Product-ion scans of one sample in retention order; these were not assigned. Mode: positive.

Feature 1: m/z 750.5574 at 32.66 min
464.663: 18%; 483.431: 12%; 484.556: 7%; 520.770: 61%; 521.606: 6%; 609.875: 6%; 626.386: 6%; 652.676: 8%; 663.545: 45%; 680.160: 6%; 681.426: 12%; 682.657: 6%; 689.791: 8%; 690.663: 17%; 691.831: 8%; 692.931: 12%; 694.735: 8%; 705.845: 6%; 714.749: 12%; 719.992: 8%; 720.945: 9%; 722.061: 7%; 722.955: 6%; 726.306: 7%; 731.971: 43%; 732.705: 100%; 733.629: 25%; 741.447: 12%

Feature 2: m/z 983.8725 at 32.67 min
401.353: 2%; 658.721: 1%; 665.671: 82%; 666.409: 2%; 683.674: 29%; 684.523: 1%; 924.188: 1%; 925.903: 2%; 946.704: 2%; 947.867: 37%; 948.696: 2%; 964.638: 2%; 965.879: 100%; 966.745: 5%

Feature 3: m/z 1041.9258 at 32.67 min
122.032: 7%; 149.098: 5%; 163.834: 6%; 185.902: 5%; 277.184: 6%; 359.242: 5%; 384.326: 100%; 401.352: 81%; 477.727: 6%; 526.551: 6%; 566.177: 6%; 569.693: 7%; 665.597: 26%; 671.684: 7%; 791.295: 5%; 827.015: 7%; 984.484: 6%

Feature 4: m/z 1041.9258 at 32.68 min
665.657: 46%; 683.662: 18%; 773.926: 1%; 947.856: 16%; 965.892: 46%; 982.063: 3%; 983.930: 100%; 985.059: 1%; 1006.142: 1%; 1023.326: 2%; 1024.142: 11%; 1025.015: 2%; 1033.352: 1%

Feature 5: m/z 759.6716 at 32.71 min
665.684: 32%; 683.701: 46%; 701.681: 100%; 702.703: 1%; 741.639: 1%

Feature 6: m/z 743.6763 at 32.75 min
461.371: 1%; 473.280: 2%; 666.590: 4%; 667.704: 85%; 673.827: 1%; 674.443: 11%; 675.502: 3%; 683.553: 1%; 684.843: 10%; 685.701: 100%; 686.505: 5%; 701.805: 1%; 707.760: 1%; 724.870: 5%; 725.746: 10%; 726.584: 3%

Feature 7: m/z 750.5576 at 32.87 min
483.497: 9%; 492.779: 14%; 493.689: 47%; 494.594: 10%; 521.611: 7%; 548.771: 10%; 549.797: 33%; 550.747: 9%; 626.006: 8%; 637.663: 6%; 649.889: 8%; 663.576: 44%; 680.608: 6%; 681.469: 9%; 690.764: 11%; 691.835: 8%; 692.732: 9%; 693.844: 6%; 705.610: 10%; 706.588: 10%; 707.671: 6%; 714.695: 7%; 718.783: 8%; 722.490: 11%; 731.714: 51%; 732.706: 100%; 733.697: 19%; 741.672: 11%

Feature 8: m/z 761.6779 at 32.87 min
92.998: 2%; 116.900: 2%; 170.094: 2%; 182.824: 2%; 184.073: 17%; 266.945: 2%; 301.158: 2%; 374.104: 2%; 402.352: 3%; 403.362: 2%; 458.229: 2%; 475.230: 2%; 485.369: 2%; 495.344: 14%; 529.671: 2%; 553.606: 2%; 667.601: 5%; 692.311: 4%; 757.436: 2%; 761.677: 100%

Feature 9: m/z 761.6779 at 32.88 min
495.394: 2%; 665.752: 2%; 666.754: 10%; 667.731: 34%; 683.861: 2%; 684.767: 16%; 685.714: 44%; 686.366: 1%; 692.447: 1%; 693.424: 1%; 701.887: 4%; 702.887: 46%; 703.756: 100%; 704.853: 2%; 705.751: 1%; 717.675: 1%; 743.011: 3%; 743.733: 8%; 744.712: 2%

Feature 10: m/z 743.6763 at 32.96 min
473.488: 2%; 667.712: 75%; 668.438: 2%; 674.425: 10%; 675.533: 2%; 683.728: 1%; 685.673: 100%; 686.403: 4%; 687.618: 1%; 701.894: 1%; 724.884: 2%; 725.696: 9%; 726.455: 2%

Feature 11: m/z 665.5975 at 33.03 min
100.112: 4%; 105.070: 5%; 117.070: 2%; 122.096: 1%; 131.085: 3%; 145.101: 1%; 159.116: 1%; 337.289: 2%; 352.394: 2%; 355.299: 8%; 364.357: 2%; 366.373: 3%; 367.299: 3%; 381.384: 11%; 383.399: 10%; 384.326: 100%; 401.352: 28%; 496.269: 2%; 497.271: 2%; 552.332: 2%; 553.334: 5%; 609.397: 4%; 646.718: 1%; 647.644: 42%; 665.593: 12%

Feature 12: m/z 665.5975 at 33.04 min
352.428: 2%; 353.369: 2%; 355.408: 1%; 367.388: 2%; 384.347: 50%; 401.380: 83%; 552.384: 3%; 553.423: 5%; 607.828: 1%; 608.510: 8%; 609.459: 39%; 630.639: 4%; 647.064: 16%; 647.759: 100%; 648.640: 5%

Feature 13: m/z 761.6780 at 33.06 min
95.086: 2%; 184.073: 13%; 185.076: 2%; 226.280: 2%; 292.700: 2%; 294.737: 2%; 362.022: 2%; 396.413: 2%; 402.357: 2%; 495.338: 2%; 534.600: 3%; 667.602: 3%; 744.055: 2%; 761.678: 100%

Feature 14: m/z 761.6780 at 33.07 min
495.482: 2%; 534.667: 1%; 665.912: 3%; 666.811: 11%; 667.714: 30%; 683.679: 1%; 684.723: 15%; 685.724: 44%; 692.550: 2%; 701.749: 3%; 702.747: 33%; 703.699: 100%; 704.971: 1%; 742.721: 1%; 743.615: 7%; 744.662: 2%

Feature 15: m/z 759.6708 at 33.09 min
158.008: 3%; 184.073: 6%; 213.240: 3%; 224.988: 3%; 239.911: 3%; 251.051: 4%; 252.094: 3%; 355.297: 8%; 367.285: 3%; 384.326: 100%; 396.236: 3%; 401.352: 63%; 403.083: 3%; 665.592: 14%; 719.889: 3%; 719.951: 3%

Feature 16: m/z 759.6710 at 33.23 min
665.692: 36%; 683.727: 43%; 684.458: 1%; 701.716: 100%; 702.736: 2%; 741.674: 1%

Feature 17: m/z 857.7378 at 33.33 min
95.085: 2%; 97.101: 3%; 109.101: 2%; 111.116: 4%; 151.075: 13%; 165.091: 100%; 175.075: 28%; 177.091: 14%; 179.106: 42%; 189.091: 9%; 191.106: 7%; 203.106: 4%; 205.122: 7%; 217.122: 5%; 219.138: 7%; 231.137: 2%; 245.153: 4%; 313.143: 2%; 325.143: 5%; 339.160: 2%; 367.190: 2%; 415.356: 3%; 427.355: 2%; 429.374: 2%; 439.353: 1%; 441.372: 48%; 443.388: 15%; 591.439: 12%

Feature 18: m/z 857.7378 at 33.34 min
177.025: 1%; 179.045: 3%; 189.116: 2%; 219.112: 1%; 245.130: 2%; 259.171: 1%; 327.232: 1%; 385.289: 1%; 415.400: 4%; 417.450: 2%; 427.407: 2%; 429.364: 4%; 439.451: 2%; 441.392: 100%; 442.448: 1%; 443.423: 19%; 577.487: 3%; 579.650: 3%; 589.682: 1%; 590.690: 6%; 591.509: 78%; 592.429: 2%; 593.539: 13%; 605.638: 1%; 633.597: 2%; 821.779: 2%; 839.696: 12%; 840.612: 2%

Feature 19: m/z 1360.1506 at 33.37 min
441.383: 7%; 546.583: 3%; 589.513: 5%; 591.398: 6%; 785.756: 5%; 813.726: 4%; 814.686: 4%; 831.737: 3%; 855.878: 66%; 857.776: 100%; 873.819: 47%; 929.937: 5%; 930.851: 7%; 931.950: 6%; 1006.020: 3%; 1232.827: 3%; 1272.576: 4%; 1299.663: 6%; 1300.802: 8%; 1301.541: 15%; 1302.376: 35%; 1305.864: 4%; 1323.251: 9%; 1324.143: 9%; 1327.762: 3%; 1341.405: 29%; 1342.286: 47%; 1343.223: 5%

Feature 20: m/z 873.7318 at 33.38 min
339.169: 6%; 415.451: 9%; 417.469: 5%; 433.336: 7%; 437.300: 6%; 439.390: 25%; 441.389: 29%; 443.467: 9%; 445.423: 6%; 455.354: 9%; 457.473: 14%; 459.434: 6%; 522.555: 4%; 576.653: 6%; 577.532: 4%; 578.745: 7%; 589.517: 13%; 591.460: 74%; 593.488: 10%; 595.394: 6%; 600.661: 4%; 607.512: 66%; 609.490: 5%; 805.442: 7%; 837.177: 5%; 837.837: 5%; 855.783: 100%; 856.932: 31%

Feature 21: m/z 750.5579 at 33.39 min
95.873: 33%; 102.127: 48%; 109.101: 40%; 121.100: 32%; 135.116: 41%; 143.947: 32%; 149.957: 30%; 184.074: 40%; 242.787: 32%; 302.956: 34%; 313.317: 31%; 331.879: 31%; 340.270: 34%; 352.280: 39%; 373.770: 37%; 398.418: 31%; 483.383: 44%; 497.265: 38%; 513.439: 27%; 517.665: 30%; 529.049: 34%; 551.331: 100%; 553.618: 43%; 607.385: 50%; 613.486: 33%; 673.295: 34%

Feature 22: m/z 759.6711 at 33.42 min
96.925: 3%; 133.173: 3%; 139.899: 3%; 153.888: 3%; 184.073: 5%; 355.301: 6%; 367.301: 4%; 384.325: 100%; 401.352: 75%; 423.161: 4%; 580.821: 3%; 627.452: 3%; 665.596: 27%; 702.798: 3%; 734.446: 5%

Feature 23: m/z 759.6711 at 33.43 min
665.692: 35%; 683.702: 44%; 684.369: 1%; 701.662: 100%; 702.521: 4%

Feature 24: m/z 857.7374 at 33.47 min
97.101: 3%; 109.101: 2%; 111.116: 3%; 125.132: 1%; 151.075: 14%; 165.091: 100%; 175.075: 30%; 177.091: 15%; 179.106: 45%; 189.091: 9%; 191.106: 7%; 203.106: 5%; 205.122: 8%; 217.121: 5%; 219.137: 8%; 231.138: 2%; 245.153: 4%; 259.169: 2%; 313.143: 2%; 325.143: 4%; 339.158: 2%; 367.190: 3%; 385.310: 2%; 415.357: 3%; 429.374: 2%; 441.372: 48%; 443.387: 15%; 591.439: 12%

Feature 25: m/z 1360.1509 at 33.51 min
441.497: 5%; 443.827: 4%; 444.456: 4%; 589.456: 6%; 591.650: 6%; 855.888: 45%; 856.853: 63%; 857.862: 58%; 858.944: 100%; 873.879: 20%; 874.930: 36%; 931.061: 5%; 931.915: 6%; 933.104: 5%; 1107.021: 4%; 1285.282: 5%; 1300.610: 4%; 1301.595: 10%; 1302.554: 19%; 1303.255: 61%; 1304.031: 4%; 1324.659: 6%; 1325.386: 6%; 1328.722: 4%; 1342.484: 47%; 1343.317: 58%; 1344.118: 12%; 1352.253: 4%

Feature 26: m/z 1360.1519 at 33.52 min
91.036: 86%; 116.910: 92%; 134.162: 82%; 177.179: 76%; 190.210: 88%; 344.416: 77%; 482.677: 78%; 500.849: 87%; 544.913: 99%; 570.940: 88%; 603.034: 75%; 612.411: 94%; 702.463: 100%; 845.527: 87%; 1267.626: 91%

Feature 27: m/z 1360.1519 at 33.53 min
441.470: 10%; 589.537: 3%; 591.586: 10%; 785.928: 3%; 813.767: 4%; 855.825: 69%; 856.679: 4%; 857.882: 100%; 873.382: 3%; 873.991: 39%; 930.905: 5%; 931.889: 8%; 1082.340: 4%; 1163.588: 3%; 1226.658: 3%; 1284.260: 5%; 1290.808: 3%; 1300.483: 12%; 1301.504: 14%; 1302.452: 47%; 1306.353: 3%; 1314.889: 3%; 1323.380: 5%; 1324.521: 6%; 1328.241: 3%; 1341.495: 33%; 1342.367: 49%; 1343.186: 9%

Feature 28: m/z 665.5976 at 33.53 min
100.112: 4%; 105.069: 6%; 117.069: 2%; 122.096: 1%; 131.085: 3%; 145.101: 2%; 159.117: 1%; 337.288: 2%; 352.394: 2%; 355.299: 8%; 364.357: 2%; 366.372: 3%; 367.300: 3%; 381.384: 12%; 383.399: 12%; 384.326: 100%; 401.352: 29%; 496.270: 2%; 497.272: 2%; 552.332: 2%; 553.335: 6%; 609.398: 5%; 646.719: 1%; 647.644: 43%; 665.594: 12%

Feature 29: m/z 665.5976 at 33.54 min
352.394: 2%; 355.341: 2%; 384.347: 51%; 385.022: 2%; 401.384: 88%; 552.462: 4%; 553.410: 5%; 608.558: 11%; 609.491: 39%; 610.150: 2%; 630.658: 5%; 647.068: 17%; 647.760: 100%; 648.604: 6%

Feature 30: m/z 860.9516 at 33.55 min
272.294: 1%; 282.315: 3%; 296.331: 7%; 300.326: 28%; 301.329: 2%; 328.357: 2%; 338.377: 2%; 352.394: 3%; 356.388: 14%; 357.391: 1%; 842.940: 4%; 843.945: 1%; 860.950: 100%

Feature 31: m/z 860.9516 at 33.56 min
296.285: 12%; 300.291: 86%; 301.335: 4%; 328.326: 8%; 352.370: 8%; 356.374: 58%; 843.046: 100%; 844.112: 25%

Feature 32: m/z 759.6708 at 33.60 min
94.982: 3%; 101.124: 4%; 184.074: 6%; 202.802: 4%; 207.060: 3%; 228.835: 3%; 281.928: 3%; 360.882: 4%; 367.052: 4%; 384.325: 100%; 389.060: 4%; 401.352: 77%; 430.750: 4%; 590.166: 3%; 665.595: 27%

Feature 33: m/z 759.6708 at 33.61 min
665.669: 33%; 683.670: 45%; 684.721: 1%; 701.662: 100%; 702.443: 4%

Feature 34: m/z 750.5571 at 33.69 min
96.054: 31%; 99.923: 31%; 123.116: 34%; 184.073: 45%; 286.309: 27%; 291.239: 35%; 295.177: 32%; 327.675: 30%; 371.777: 30%; 495.260: 44%; 551.325: 100%; 570.624: 33%; 584.814: 36%; 607.393: 38%; 615.163: 26%

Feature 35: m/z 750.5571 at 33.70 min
482.555: 8%; 483.497: 7%; 639.629: 4%; 649.834: 8%; 663.540: 57%; 666.089: 4%; 680.369: 4%; 681.426: 9%; 682.575: 7%; 690.351: 9%; 691.919: 7%; 692.729: 10%; 703.763: 5%; 704.681: 8%; 705.571: 10%; 706.596: 6%; 707.582: 10%; 713.738: 5%; 714.578: 4%; 715.630: 9%; 720.248: 6%; 721.291: 6%; 722.294: 5%; 726.118: 5%; 731.665: 19%; 732.639: 100%; 733.511: 22%; 734.293: 4%

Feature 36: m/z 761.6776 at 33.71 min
103.993: 9%; 184.073: 100%; 225.265: 9%; 270.315: 51%; 277.951: 10%; 287.782: 10%; 287.814: 9%; 385.330: 25%; 386.327: 14%; 394.713: 11%; 401.359: 14%; 402.352: 20%; 403.358: 20%; 495.342: 57%; 528.820: 11%; 548.989: 12%; 563.143: 12%; 568.031: 10%; 667.606: 41%; 688.077: 10%

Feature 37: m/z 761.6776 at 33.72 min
495.518: 1%; 665.743: 3%; 666.728: 10%; 667.695: 33%; 683.867: 1%; 684.793: 15%; 685.709: 42%; 692.440: 2%; 701.850: 3%; 702.722: 34%; 703.702: 100%; 704.825: 1%; 743.526: 9%; 744.659: 2%

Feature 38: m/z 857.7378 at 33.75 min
179.126: 3%; 189.023: 3%; 205.016: 2%; 245.069: 2%; 327.213: 2%; 415.366: 4%; 417.401: 3%; 427.440: 2%; 429.391: 4%; 441.361: 100%; 442.401: 2%; 443.410: 20%; 577.552: 3%; 579.524: 3%; 589.388: 2%; 590.644: 5%; 591.505: 82%; 592.547: 2%; 593.472: 12%; 605.524: 2%; 633.663: 4%; 811.875: 2%; 813.609: 2%; 821.627: 3%; 829.858: 2%; 839.174: 3%; 839.832: 20%; 840.672: 3%

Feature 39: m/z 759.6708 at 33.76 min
102.128: 4%; 210.960: 3%; 216.752: 4%; 236.149: 4%; 293.751: 4%; 355.297: 6%; 384.326: 100%; 401.352: 83%; 474.778: 4%; 569.477: 5%; 641.138: 4%; 650.657: 4%; 665.597: 25%; 693.076: 3%; 728.664: 3%

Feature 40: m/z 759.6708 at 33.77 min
665.703: 33%; 683.689: 49%; 701.698: 100%; 702.555: 3%; 741.612: 1%

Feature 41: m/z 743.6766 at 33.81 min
99.112: 7%; 109.101: 10%; 142.076: 6%; 179.150: 6%; 194.166: 6%; 209.012: 11%; 221.048: 50%; 237.042: 33%; 252.249: 8%; 283.093: 7%; 304.091: 6%; 314.111: 11%; 354.003: 8%; 382.320: 6%; 383.186: 16%; 384.326: 69%; 386.342: 66%; 401.351: 35%; 403.370: 25%; 425.728: 7%; 502.947: 6%; 577.235: 14%; 605.235: 100%; 648.264: 7%; 667.595: 8%; 674.305: 60%; 678.962: 7%; 725.346: 7%

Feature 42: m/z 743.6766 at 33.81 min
473.350: 2%; 667.030: 8%; 667.713: 87%; 674.379: 10%; 675.434: 3%; 683.737: 2%; 685.045: 9%; 685.709: 100%; 686.501: 3%; 708.593: 1%; 724.789: 3%; 725.672: 10%; 726.558: 3%; 735.343: 1%; 743.666: 16%

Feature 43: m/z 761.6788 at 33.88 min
95.084: 3%; 184.073: 24%; 185.077: 3%; 201.792: 3%; 221.087: 3%; 236.286: 3%; 270.315: 13%; 275.958: 3%; 278.011: 3%; 282.070: 3%; 301.256: 3%; 349.052: 3%; 385.327: 6%; 402.354: 6%; 495.341: 8%; 544.646: 3%; 659.905: 4%; 667.599: 11%; 692.326: 9%; 736.087: 3%; 761.683: 100%

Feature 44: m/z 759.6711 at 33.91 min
665.654: 32%; 683.659: 43%; 701.671: 100%; 702.793: 2%; 741.635: 1%

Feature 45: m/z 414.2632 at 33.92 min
109.073: 2%; 123.117: 1%; 163.169: 1%; 191.145: 1%; 199.118: 2%; 200.046: 2%; 201.186: 3%; 205.206: 1%; 215.250: 2%; 216.003: 24%; 216.991: 3%; 241.209: 4%; 242.757: 1%; 255.262: 3%; 258.165: 1%; 259.195: 2%; 283.209: 2%; 297.218: 1%; 301.292: 2%; 312.324: 1%; 354.354: 3%; 355.276: 3%; 395.370: 22%; 396.257: 100%; 397.270: 81%; 397.938: 2%; 405.948: 3%; 414.268: 99%

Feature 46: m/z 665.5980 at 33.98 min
100.112: 4%; 105.069: 6%; 117.070: 1%; 122.096: 1%; 131.085: 3%; 145.101: 2%; 159.117: 1%; 337.289: 1%; 352.394: 2%; 355.299: 8%; 364.357: 3%; 366.372: 3%; 367.299: 3%; 381.384: 11%; 383.399: 12%; 384.326: 100%; 401.352: 29%; 496.270: 1%; 497.272: 2%; 552.332: 2%; 553.334: 5%; 609.397: 4%; 646.720: 1%; 647.644: 44%; 665.595: 12%

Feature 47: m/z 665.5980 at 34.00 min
352.424: 2%; 355.327: 1%; 367.346: 1%; 384.353: 49%; 385.043: 2%; 401.389: 83%; 552.418: 2%; 553.412: 5%; 608.462: 9%; 609.470: 35%; 610.071: 1%; 630.686: 4%; 646.782: 8%; 647.744: 100%; 648.565: 7%

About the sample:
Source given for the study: soil microbial community
MS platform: LTQ Orbitrap Velos Pro
Study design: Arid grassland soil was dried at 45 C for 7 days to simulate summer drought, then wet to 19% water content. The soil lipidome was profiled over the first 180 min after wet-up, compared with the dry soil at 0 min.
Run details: time: 20 min after wet-up; treatment: rewetting with water to 19% gravimetric water; material: arid grassland soil; method: LC-MS/MS positive mode, reversed-phase lipidomics
Data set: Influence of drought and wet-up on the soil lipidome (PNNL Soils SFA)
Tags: soil lipidomics, drought, wet-up
